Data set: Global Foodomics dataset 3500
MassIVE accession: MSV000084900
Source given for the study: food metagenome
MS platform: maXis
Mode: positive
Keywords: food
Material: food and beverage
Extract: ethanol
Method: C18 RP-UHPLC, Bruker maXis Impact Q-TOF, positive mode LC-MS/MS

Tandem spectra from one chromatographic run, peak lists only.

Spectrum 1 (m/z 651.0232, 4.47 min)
	219.152	100
	120.083	90
	247.147	53
	217.136	38
	227.105	36
	169.099	20
	326.174	18
	245.131	17
	199.110	15
	141.104	15
	220.155	14
	129.104	11
	318.183	9
	248.150	9
	544.964	8
	244.097	8
	121.086	7
	316.168	7
	545.299	7
	186.125	6
	218.140	6
	70.067	5
	243.137	5
	445.251	5
	374.176	5
	473.242	5
	471.232	5
	216.100	5

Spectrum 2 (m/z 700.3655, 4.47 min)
	219.152	100
	247.146	80
	120.083	63
	217.136	46
	227.105	33
	245.131	31
	169.099	29
	410.711	27
	318.184	25
	326.174	23
	532.774	18
	568.294	17
	568.794	16
	541.777	15
	316.168	14
	220.156	13
	542.279	13
	577.298	13
	248.149	12
	411.213	11
	459.230	11
	141.106	11
	577.799	11
	533.276	11
	327.177	10
	199.110	10
	297.163	9
	312.159	9

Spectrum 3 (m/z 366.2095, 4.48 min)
	147.083	100
	115.056	15
	160.114	12
	202.125	11
	148.086	9
	219.120	8
	117.071	7
	159.107	5
	98.060	4
	143.087	4
	91.057	3
	131.053	2

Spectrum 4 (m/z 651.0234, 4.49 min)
	120.083	100
	219.151	91
	247.146	40
	227.106	36
	217.136	35
	169.099	22
	326.173	17
	199.110	16
	245.131	16
	141.104	15
	220.155	12
	129.104	11
	186.126	9
	244.095	9
	121.086	9
	70.068	9
	318.184	8
	248.149	7
	316.171	5
	374.175	5
	243.137	5
	218.139	5
	228.108	5
	216.101	5
	473.245	5
	545.299	5
	240.138	4
	445.251	4

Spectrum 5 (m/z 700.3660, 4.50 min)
	219.151	100
	247.147	82
	120.083	58
	217.135	52
	227.106	43
	245.131	31
	326.173	29
	410.712	27
	318.185	27
	169.100	23
	542.282	18
	532.772	17
	568.292	16
	220.156	15
	541.776	15
	345.184	15
	316.168	14
	411.211	14
	248.149	13
	459.229	13
	676.369	13
	533.275	13
	577.295	13
	141.104	12
	327.175	11
	568.792	10
	401.705	10
	484.249	10

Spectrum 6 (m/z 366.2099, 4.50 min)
	147.082	100
	115.056	18
	202.125	13
	160.113	12
	148.086	9
	117.071	7
	219.121	6
	98.063	4
	143.088	4
	159.107	4
	91.056	4
	133.066	3
	161.119	2
	204.097	2
	158.098	2

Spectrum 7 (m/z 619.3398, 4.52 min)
	219.152	100
	120.083	82
	540.010	68
	247.147	64
	227.105	42
	326.174	33
	217.136	32
	351.207	27
	558.023	26
	477.995	23
	245.131	20
	460.751	20
	220.156	17
	169.098	16
	204.136	15
	475.998	14
	496.271	12
	393.977	11
	473.243	11
	141.105	11
	450.275	11
	455.991	11
	248.150	11
	471.229	10
	415.977	10
	318.186	10
	199.111	10
	226.121	8

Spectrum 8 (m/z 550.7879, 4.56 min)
	231.127	100
	519.322	98
	86.099	85
	110.073	67
	435.279	67
	226.120	64
	422.270	61
	322.193	55
	102.057	51
	355.166	50
	251.159	49
	244.096	47
	115.089	46
	491.323	45
	548.361	44
	488.805	43
	305.165	42
	84.046	41
	200.141	39
	253.171	38
	426.255	37
	266.127	35
	365.235	33
	431.932	33
	246.169	33
	425.923	32
	198.127	32
	489.313	31

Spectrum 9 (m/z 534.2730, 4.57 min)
	120.083	100
	227.105	64
	217.137	62
	166.088	60
	245.132	58
	249.125	47
	471.227	46
	279.136	45
	493.248	42
	216.126	40
	297.148	34
	221.130	29
	523.259	28
	251.140	25
	315.159	24
	234.138	23
	269.152	22
	199.112	21
	265.158	21
	72.085	20
	261.125	19
	180.103	17
	472.231	16
	346.177	15
	70.067	13
	167.092	13
	223.147	13
	326.175	11

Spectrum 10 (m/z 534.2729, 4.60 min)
	120.083	100
	279.137	75
	297.147	71
	227.106	69
	166.089	67
	245.131	62
	217.135	60
	471.227	56
	493.250	53
	269.153	48
	249.126	47
	216.125	44
	199.110	37
	315.158	36
	523.263	34
	261.126	33
	223.146	27
	298.154	22
	234.135	21
	251.143	19
	221.132	19
	326.171	18
	472.234	18
	358.179	17
	72.083	17
	265.154	16
	280.141	16
	505.251	15

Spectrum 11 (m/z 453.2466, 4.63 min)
	120.082	100
	217.136	64
	227.105	64
	166.089	47
	245.130	36
	199.109	33
	326.175	17
	143.117	16
	268.168	13
	171.117	12
	169.100	11
	121.085	11
	218.143	10
	298.177	9
	72.083	7
	103.056	7
	201.121	7
	374.171	6
	141.106	6
	70.069	6
	120.056	5
	327.169	5
	414.218	5
	415.239	5
	344.203	4
	228.105	4

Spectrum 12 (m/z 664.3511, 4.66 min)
	622.035	100
	622.333	27
	622.833	18
	637.843	15
	637.341	13
	582.343	11
	230.142	11
	469.257	11
	164.110	9
	623.330	9
	278.158	8
	194.116	8
	628.333	8
	253.172	7
	638.336	6
	212.126	6
	540.019	6
	313.160	5
	628.823	5
	196.139	5
	519.326	5

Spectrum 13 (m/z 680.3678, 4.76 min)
	582.344	100
	355.165	66
	226.121	57
	469.262	46
	86.099	35
	583.346	34
	102.057	30
	228.139	22
	244.097	22
	115.088	21
	575.646	21
	253.168	20
	226.086	20
	470.264	19
	313.157	18
	633.001	18
	454.232	18
	110.073	17
	650.678	17
	338.139	17
	198.126	16
	72.083	15
	120.082	15
	216.100	15
	358.137	15
	651.011	14
	200.144	14
	166.086	14

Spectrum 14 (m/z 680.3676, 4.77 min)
	582.344	100
	355.165	73
	226.122	52
	469.262	51
	583.345	43
	115.089	36
	86.099	35
	244.094	32
	102.055	29
	253.168	26
	120.082	26
	454.233	22
	357.178	22
	575.974	21
	198.126	21
	470.264	21
	228.135	20
	313.157	19
	84.047	19
	338.135	18
	538.290	17
	200.141	16
	519.932	15
	452.230	15
	216.100	14
	183.116	14
	87.057	14
	395.202	14

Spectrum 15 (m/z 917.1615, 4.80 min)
	215.141	100
	638.357	32
	852.490	31
	365.222	20
	316.188	19
	453.248	15
	340.164	14
	853.496	13
	585.284	12
	537.305	11
	299.138	11
	308.197	11
	610.351	10
	639.358	10
	337.229	9
	216.146	9
	394.215	9
	281.122	9
	371.166	9
	412.222	9
	609.349	9
	230.116	8
	776.429	8
	389.177	7
	212.108	7
	594.366	7
	834.476	7
	379.193	7

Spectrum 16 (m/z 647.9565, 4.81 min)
	582.344	100
	226.121	56
	355.165	55
	469.262	50
	228.136	44
	120.083	41
	86.099	39
	110.073	29
	102.057	26
	253.170	25
	583.353	25
	84.047	25
	244.098	25
	454.232	24
	115.090	23
	327.174	20
	640.002	20
	452.231	20
	314.171	18
	559.980	18
	640.339	18
	227.126	18
	198.125	17
	597.325	17
	70.068	17
	356.174	16
	584.348	16
	87.058	16

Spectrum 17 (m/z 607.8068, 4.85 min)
	227.105	100
	120.083	66
	327.174	59
	426.206	52
	471.228	49
	166.088	48
	245.131	46
	345.184	44
	199.110	43
	217.136	42
	444.218	42
	264.126	38
	355.168	35
	282.136	34
	265.156	34
	396.196	33
	297.162	30
	373.179	27
	70.067	21
	228.107	20
	326.172	20
	542.267	18
	462.228	17
	363.196	16
	325.158	16
	169.100	16
	72.083	15
	427.210	15

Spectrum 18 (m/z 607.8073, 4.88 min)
	227.105	100
	120.083	59
	327.173	55
	166.088	47
	426.207	47
	471.228	46
	444.218	45
	245.131	43
	217.136	41
	199.110	39
	345.184	39
	396.197	37
	265.157	35
	264.125	32
	297.163	30
	355.169	29
	228.106	26
	373.179	26
	282.137	25
	70.068	20
	462.228	17
	542.267	17
	326.172	17
	72.084	17
	363.195	14
	325.158	14
	472.231	14
	316.168	13

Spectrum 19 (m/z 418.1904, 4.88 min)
	120.083	100
	399.681	42
	326.147	34
	400.181	21
	264.124	16
	358.160	14
	335.159	11
	132.083	11
	358.665	11
	404.675	10
	166.090	9
	285.124	9
	390.175	9
	397.174	9
	335.663	8
	121.087	8
	103.056	8
	246.117	8
	340.652	8
	228.102	8
	91.056	7
	349.149	7
	293.133	7
	413.684	7
	341.144	7
	398.687	7
	297.164	6
	331.137	6

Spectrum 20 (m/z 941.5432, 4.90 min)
	292.132	100
	941.542	78
	421.175	66
	136.078	57
	441.309	31
	181.100	30
	731.458	18
	197.131	18
	169.136	17
	231.174	16
	730.960	16
	825.955	15
	730.379	14
	826.460	14
	293.136	14
	422.180	13
	275.105	13
	882.508	12
	310.216	12
	211.147	12
	617.300	12
	883.001	11
	616.378	10
	264.137	10
	826.964	9
	615.878	9
	731.960	9
	258.112	8

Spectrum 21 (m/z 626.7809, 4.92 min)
	624.037	100
	623.036	89
	136.077	35
	181.100	17
	399.684	17
	584.766	17
	545.755	16
	546.255	15
	421.180	15
	231.172	14
	169.135	14
	120.084	13
	599.763	13
	292.132	11
	609.270	11
	546.755	11
	438.685	11
	511.226	10
	585.256	10
	608.776	10
	326.145	10
	472.727	10
	541.014	9
	472.220	9
	462.694	8
	400.185	8
	625.030	8
	566.761	8

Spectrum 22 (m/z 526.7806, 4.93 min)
	120.083	100
	227.105	53
	217.136	47
	219.151	40
	245.131	39
	166.088	38
	247.147	29
	199.110	22
	169.099	19
	471.227	18
	326.174	15
	318.184	13
	316.169	13
	374.175	11
	121.085	11
	141.104	9
	265.157	9
	70.068	8
	72.083	8
	415.238	8
	218.139	8
	491.256	7
	246.134	7
	228.108	6
	220.154	6
	473.241	6
	472.231	6
	296.163	6

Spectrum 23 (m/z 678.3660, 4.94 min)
	227.105	100
	621.356	66
	326.175	31
	199.110	31
	491.254	30
	622.358	28
	265.157	26
	166.089	21
	359.709	16
	593.362	15
	550.318	14
	120.083	13
	245.131	11
	228.108	11
	217.135	9
	522.324	9
	360.210	8
	298.178	8
	311.182	8
	492.258	7
	70.068	7
	471.228	7
	327.176	7
	434.223	6
	546.291	6
	451.250	6
	259.158	5
	473.241	5

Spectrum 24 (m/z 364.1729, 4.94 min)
	120.083	100
	326.148	40
	103.056	15
	121.086	10
	285.131	8
	317.142	8
	349.150	5
	222.104	5
	262.129	4
	341.152	4
	327.149	3
	213.099	3
	340.143	3
	171.081	3
	244.099	3
	335.155	3
	275.131	3
	358.163	3
	72.083	3
	277.115	3
	228.102	3
	271.135	3
	284.134	2
	219.151	2
	319.098	2
	221.098	2
	301.090	2
	93.071	2

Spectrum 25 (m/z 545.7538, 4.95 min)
	399.682	100
	400.184	41
	545.753	39
	413.680	34
	358.163	28
	472.218	26
	120.083	24
	422.685	21
	414.183	19
	358.664	18
	335.161	15
	472.720	14
	400.684	11
	349.158	11
	423.187	9
	326.150	7
	287.135	5
	449.218	5
	390.677	5
	414.683	5
	335.659	5
	349.660	5
	348.663	4
	473.221	4
	359.165	4
	166.088	4
	391.175	3
	354.155	3

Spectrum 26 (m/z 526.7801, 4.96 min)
	120.083	100
	227.105	51
	217.136	45
	219.151	40
	245.131	36
	166.088	35
	247.146	26
	199.110	22
	169.099	20
	471.228	16
	318.184	14
	326.174	13
	316.169	11
	141.104	10
	218.139	9
	374.176	9
	121.086	8
	415.239	8
	265.157	8
	70.068	8
	72.084	8
	220.154	7
	228.109	7
	246.135	6
	472.232	5
	491.255	5
	473.241	5
	248.150	5

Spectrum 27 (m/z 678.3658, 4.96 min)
	227.104	100
	621.356	71
	199.110	43
	166.089	38
	491.254	30
	622.354	28
	265.157	22
	326.174	20
	550.319	18
	120.084	18
	72.084	16
	582.343	15
	228.106	13
	245.132	13
	359.710	13
	70.069	13
	355.163	13
	136.077	13
	217.135	12
	492.258	11
	522.326	11
	594.367	11
	593.361	10
	433.239	10
	102.057	9
	481.773	9
	298.184	9
	471.223	8

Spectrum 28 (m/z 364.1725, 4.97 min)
	120.083	100
	326.148	35
	326.651	24
	103.055	22
	349.151	13
	285.125	10
	121.084	8
	221.095	8
	275.128	7
	317.147	7
	284.131	5
	341.151	5
	344.133	5
	283.069	4
	358.156	4
	262.128	4
	72.083	4
	228.103	4
	340.143	4

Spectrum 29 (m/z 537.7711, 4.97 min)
	120.083	100
	219.151	23
	110.074	22
	253.170	19
	469.259	18
	115.088	15
	226.124	15
	86.100	14
	247.146	12
	313.159	12
	201.133	12
	227.105	11
	231.125	11
	183.115	11
	322.190	11
	112.089	10
	183.150	10
	338.136	10
	310.146	10
	121.087	10
	484.268	9
	355.165	9
	456.260	9
	70.068	8
	226.085	8
	211.145	8
	500.286	8
	312.162	8

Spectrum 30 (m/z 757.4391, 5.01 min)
	231.172	100
	335.200	61
	86.099	52
	307.205	52
	755.365	51
	317.188	46
	277.194	44
	230.141	40
	305.189	38
	725.355	37
	325.216	36
	183.151	31
	211.146	29
	353.210	26
	70.067	26
	498.265	25
	626.324	25
	169.136	24
	596.312	23
	711.396	23
	248.151	22
	737.358	20
	441.311	20
	468.252	20
	421.176	19
	194.119	19
	292.132	18
	232.176	17

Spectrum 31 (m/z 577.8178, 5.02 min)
	325.215	100
	212.130	72
	230.141	72
	277.194	66
	307.202	61
	317.189	61
	353.209	55
	335.201	52
	136.078	50
	343.226	44
	305.188	43
	169.136	43
	194.121	38
	516.278	36
	164.111	34
	241.086	33
	514.277	30
	248.151	28
	84.049	28
	485.283	27
	468.257	27
	480.250	27
	515.290	26
	500.291	26
	231.148	25
	70.068	25
	497.279	25
	197.132	23

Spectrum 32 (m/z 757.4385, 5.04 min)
	231.173	100
	335.200	76
	86.099	75
	317.189	65
	307.206	64
	277.194	51
	755.368	46
	230.140	41
	325.216	41
	305.189	39
	183.151	33
	353.211	33
	725.355	31
	498.266	28
	70.067	28
	421.177	28
	292.134	27
	169.135	27
	211.147	26
	468.253	26
	711.397	26
	248.152	25
	336.205	22
	343.224	20
	626.324	19
	258.110	19
	737.358	17
	441.312	17

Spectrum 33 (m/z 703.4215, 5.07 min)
	136.078	100
	231.173	99
	199.183	77
	292.132	72
	227.178	69
	86.099	66
	647.346	53
	421.176	50
	258.112	38
	181.099	32
	169.135	30
	183.151	26
	211.148	26
	390.243	24
	518.300	22
	70.068	20
	197.129	19
	648.352	17
	534.262	17
	293.134	16
	407.270	15
	405.220	15
	232.178	14
	200.187	13
	391.248	12
	310.215	12
	654.378	12
	249.161	12

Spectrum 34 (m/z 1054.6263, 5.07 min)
	1054.626	100
	647.345	50
	421.176	26
	292.132	26
	227.179	23
	441.312	23
	518.301	20
	648.346	17
	136.078	15
	534.261	13
	939.543	13
	199.183	13
	956.552	12
	390.243	11
	258.112	11
	939.043	11
	996.088	10
	843.465	10
	619.350	9
	730.959	8
	995.585	8
	407.267	8
	940.047	7
	231.173	7
	442.314	7
	211.146	7
	941.539	7
	957.558	6

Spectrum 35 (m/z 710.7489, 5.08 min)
	199.183	100
	136.078	77
	86.099	56
	227.178	52
	231.172	46
	292.132	33
	181.098	22
	197.128	15
	183.152	15
	258.113	14
	211.146	14
	421.177	13
	563.653	11
	118.089	11
	390.244	10
	249.164	10
	169.135	9
	137.081	9
	647.347	9
	644.386	8
	635.354	8
	200.185	8
	275.103	7

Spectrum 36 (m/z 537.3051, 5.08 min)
	136.078	100
	86.098	36
	199.183	34
	181.099	28
	292.132	27
	227.180	25
	169.136	19
	102.057	15
	522.787	14
	70.068	13
	137.082	13
	249.163	12
	241.085	12
	421.177	11
	390.240	10
	514.278	10
	258.111	9
	228.181	9
	84.046	8
	200.187	8
	230.115	7
	110.073	7
	507.274	7
	182.104	6
	457.739	6
	409.218	6
	515.787	6

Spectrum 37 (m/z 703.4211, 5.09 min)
	136.078	100
	227.178	95
	199.184	86
	231.172	85
	86.099	75
	292.132	75
	421.176	48
	647.346	39
	181.100	37
	258.111	36
	183.152	25
	390.243	24
	169.136	23
	211.146	21
	518.304	21
	197.131	21
	534.261	18
	405.216	18
	648.346	15
	293.136	15
	70.067	13
	683.405	13
	249.163	12
	118.089	12
	619.351	11
	422.179	11
	310.214	11
	407.266	10

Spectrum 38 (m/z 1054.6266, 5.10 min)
	1054.625	100
	647.345	63
	292.132	38
	227.178	35
	421.176	34
	441.311	34
	648.348	25
	136.078	23
	518.303	23
	199.183	18
	390.244	18
	534.260	18
	956.552	16
	258.111	15
	939.545	14
	407.269	13
	619.348	13
	843.469	12
	939.043	12
	996.088	12
	211.147	11
	995.591	11
	231.173	11
	181.100	10
	324.233	9
	730.958	9
	442.314	9
	996.587	9

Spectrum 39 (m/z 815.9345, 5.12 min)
	227.106	100
	491.255	61
	326.173	54
	199.109	28
	265.158	25
	228.108	20
	471.228	19
	492.253	18
	789.417	13
	807.435	12
	735.382	12
	421.736	12
	166.089	9
	245.131	9
	70.068	8
	774.417	8
	788.926	8
	298.181	8
	473.243	8
	806.409	8
	120.084	7
	217.135	7
	472.235	6
	656.835	6
	266.160	6
	657.346	6
	657.850	6
	736.374	6

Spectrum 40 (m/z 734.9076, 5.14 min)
	227.105	100
	491.254	54
	199.109	45
	326.173	40
	265.160	25
	253.168	16
	663.399	16
	166.088	14
	416.247	13
	367.722	13
	706.438	11
	602.830	11
	471.229	10
	217.136	10
	298.178	9
	417.261	9
	492.256	9
	228.107	8
	603.336	8
	72.084	7
	245.127	7
	489.792	7
	635.400	7
	400.236	6
	416.752	6
	707.440	6
	443.233	6
	538.311	6

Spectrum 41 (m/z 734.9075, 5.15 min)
	227.105	100
	326.176	35
	491.253	33
	199.111	31
	265.156	26
	416.250	18
	663.403	17
	120.082	13
	228.110	12
	298.178	12
	706.448	11
	166.088	11
	253.168	11
	416.749	10
	217.137	10
	70.068	9
	245.131	8
	492.261	8
	635.404	8
	664.407	8
	603.334	7
	564.341	7
	400.241	7
	636.407	7
	490.289	6
	367.724	6
	602.835	6
	72.082	6

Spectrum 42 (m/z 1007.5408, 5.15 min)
	475.227	100
	583.330	95
	227.105	58
	638.357	48
	326.174	48
	455.269	31
	584.334	31
	342.185	24
	476.227	22
	296.200	21
	371.162	21
	308.200	21
	409.249	21
	537.308	20
	249.131	20
	199.110	18
	942.485	18
	391.239	16
	341.155	16
	343.170	16
	395.267	15
	639.358	15
	472.297	15
	197.130	15
	453.249	15
	340.165	15
	620.343	14
	941.980	14

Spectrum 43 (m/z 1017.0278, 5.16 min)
	361.180	100
	313.157	85
	341.152	79
	216.126	74
	343.170	73
	475.225	72
	371.164	71
	389.175	61
	379.191	51
	234.138	48
	340.166	46
	638.358	44
	227.106	41
	217.134	35
	326.177	31
	226.122	28
	709.709	27
	197.131	24
	710.038	24
	344.167	23
	409.250	22
	996.019	22
	476.232	22
	308.199	22
	397.199	21
	860.787	21
	198.117	21
	407.186	21

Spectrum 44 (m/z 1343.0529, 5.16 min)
	475.227	100
	583.328	56
	1057.545	41
	227.105	28
	326.174	27
	1058.549	25
	476.229	22
	584.332	20
	1032.616	19
	638.357	14
	455.269	13
	603.284	9
	1033.623	9
	1059.549	9
	477.227	8
	809.423	7
	342.185	7
	908.495	7
	585.274	6
	371.164	6
	933.547	6
	395.268	6
	555.334	6
	682.396	5
	296.200	5
	249.130	5
	472.297	5
	327.176	5

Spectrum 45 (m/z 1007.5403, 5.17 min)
	475.227	100
	583.329	93
	227.105	73
	326.174	46
	638.356	43
	584.332	37
	455.268	32
	296.200	30
	371.164	27
	340.165	26
	342.186	25
	308.201	25
	409.248	22
	341.155	22
	249.128	21
	343.169	21
	476.230	21
	361.179	19
	197.129	18
	537.308	18
	169.136	17
	639.362	17
	216.126	16
	395.268	16
	472.297	15
	199.111	15
	391.239	15
	313.157	15

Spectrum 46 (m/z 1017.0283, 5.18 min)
	361.178	100
	313.159	66
	341.152	56
	343.171	54
	389.176	54
	475.226	50
	340.162	47
	371.167	46
	216.126	37
	234.136	27
	700.863	25
	315.176	23
	379.187	23
	326.173	23
	245.131	20
	217.133	19
	453.250	19
	638.361	18
	407.190	18
	136.077	17
	885.451	17
	227.107	17
	537.308	17
	710.044	16
	409.248	16
	280.120	16
	86.098	16
	372.165	16

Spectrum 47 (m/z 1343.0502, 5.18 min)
	475.227	100
	583.328	55
	1057.545	39
	326.174	27
	227.104	26
	476.230	25
	1058.551	24
	584.331	17
	1032.617	16
	638.355	13
	455.270	11
	603.285	10
	342.185	9
	1033.616	9
	1059.548	8
	477.226	7
	682.397	7
	933.542	7
	908.499	6
	249.129	6
	809.426	6
	296.202	6
	371.162	6
	585.280	5
	472.292	5
	327.177	5
	639.357	5
	537.309	5

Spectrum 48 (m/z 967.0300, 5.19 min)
	583.330	100
	475.228	81
	227.105	74
	638.354	40
	326.175	39
	455.266	37
	197.131	37
	235.150	32
	249.129	32
	584.334	29
	199.110	29
	296.201	26
	340.164	25
	887.971	25
	476.229	24
	908.488	24
	342.185	24
	245.131	24
	150.060	19
	263.142	19
	472.297	18
	700.365	18
	308.199	18
	409.248	18
	809.422	17
	360.198	17
	391.235	16
	933.549	16

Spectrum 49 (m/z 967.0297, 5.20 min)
	475.226	100
	583.327	100
	227.105	76
	326.176	50
	638.356	47
	584.328	43
	455.270	42
	342.184	39
	249.130	39
	217.135	37
	235.146	36
	136.077	34
	197.131	31
	199.111	30
	809.423	29
	263.140	29
	296.199	29
	887.970	28
	476.231	27
	169.136	25
	308.202	24
	700.369	23
	391.232	22
	340.164	22
	245.130	22
	888.476	22
	756.909	21
	453.246	20

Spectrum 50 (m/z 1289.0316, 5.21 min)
	475.227	100
	583.328	54
	326.173	32
	227.105	32
	1057.548	28
	476.230	25
	584.331	19
	1058.548	16
	455.269	12
	888.472	10
	638.355	10
	887.968	9
	1032.622	9
	249.130	8
	342.186	8
	472.294	8
	1059.542	8
	327.178	7
	199.110	7
	1033.614	7
	682.394	6
	603.288	6
	298.179	5
	477.228	5
	555.336	5
	809.427	5
	908.501	5
	933.548	5

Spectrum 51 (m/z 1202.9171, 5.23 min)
	441.310	100
	730.958	94
	1151.702	89
	321.184	79
	231.174	75
	311.199	72
	339.194	67
	731.458	66
	216.126	50
	1152.703	49
	197.130	48
	421.177	48
	234.136	47
	1094.678	43
	615.876	42
	735.372	41
	293.190	39
	491.256	38
	1199.621	38
	1095.686	36
	120.082	36
	263.177	36
	169.135	35
	310.218	35
	291.173	35
	357.204	35
	292.133	34
	258.111	33
